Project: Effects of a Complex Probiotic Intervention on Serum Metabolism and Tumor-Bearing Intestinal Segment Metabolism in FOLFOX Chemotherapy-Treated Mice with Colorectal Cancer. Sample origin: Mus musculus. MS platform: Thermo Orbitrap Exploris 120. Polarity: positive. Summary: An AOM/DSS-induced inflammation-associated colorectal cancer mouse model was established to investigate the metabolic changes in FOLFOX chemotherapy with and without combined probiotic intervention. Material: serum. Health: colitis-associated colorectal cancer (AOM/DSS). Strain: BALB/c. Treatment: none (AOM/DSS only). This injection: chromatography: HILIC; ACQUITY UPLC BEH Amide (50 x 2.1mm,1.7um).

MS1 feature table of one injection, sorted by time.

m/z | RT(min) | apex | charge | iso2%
666.986 | 3.32 | 1.1e6 | - | -
90.445 | 3.32 | 1.0e6 | - | -
584.982 | 3.32 | 1.0e6 | - | -
500.991 | 3.32 | 1.0e6 | - | -
80.002 | 3.32 | 9.9e5 | - | -
625.985 | 3.32 | 9.5e5 | - | -
582.995 | 3.32 | 9.4e5 | - | -
89.114 | 3.32 | 9.1e5 | - | -
95.000 | 3.32 | 8.9e5 | - | -
121.004 | 3.32 | 8.4e5 | - | -
543.981 | 3.32 | 8.4e5 | - | -
747.001 | 3.32 | 8.0e5 | - | -
135.003 | 3.32 | 6.6e5 | - | -
871.993 | 3.32 | 6.3e5 | - | -
1058.321 | 3.32 | 6.2e5 | - | -
78.220 | 3.32 | 6.0e5 | - | -
104.997 | 3.33 | 1.9e6 | - | -
1125.473 | 3.33 | 1.5e6 | - | -
82.664 | 3.33 | 7.8e5 | - | -
663.477 | 3.33 | 6.3e5 | - | -
91.776 | 3.33 | 6.2e5 | - | -
87.332 | 3.33 | 5.8e5 | - | -
435.979 | 3.33 | 5.7e5 | - | -
72.277 | 3.33 | 5.5e5 | - | -
498.468 | 3.34 | 2.9e6 | - | -
516.986 | 3.34 | 2.8e6 | - | -
1084.472 | 3.34 | 2.0e6 | - | -
1177.951 | 3.34 | 1.7e6 | - | -
1137.452 | 3.34 | 1.2e6 | - | -
554.999 | 3.34 | 1.0e6 | - | -
106.996 | 3.34 | 1.0e6 | - | -
1032.968 | 3.34 | 9.9e5 | - | -
271.973 | 3.34 | 5.8e5 | - | -
770.961 | 3.34 | 4.8e5 | - | -
592.452 | 3.36 | 2.8e6 | 2 | -
633.454 | 3.36 | 2.8e6 | - | -
551.451 | 3.36 | 2.7e6 | - | -
984.925 | 3.36 | 2.5e6 | - | -
809.440 | 3.36 | 2.3e6 | 2 | -
768.439 | 3.36 | 2.3e6 | 2 | -
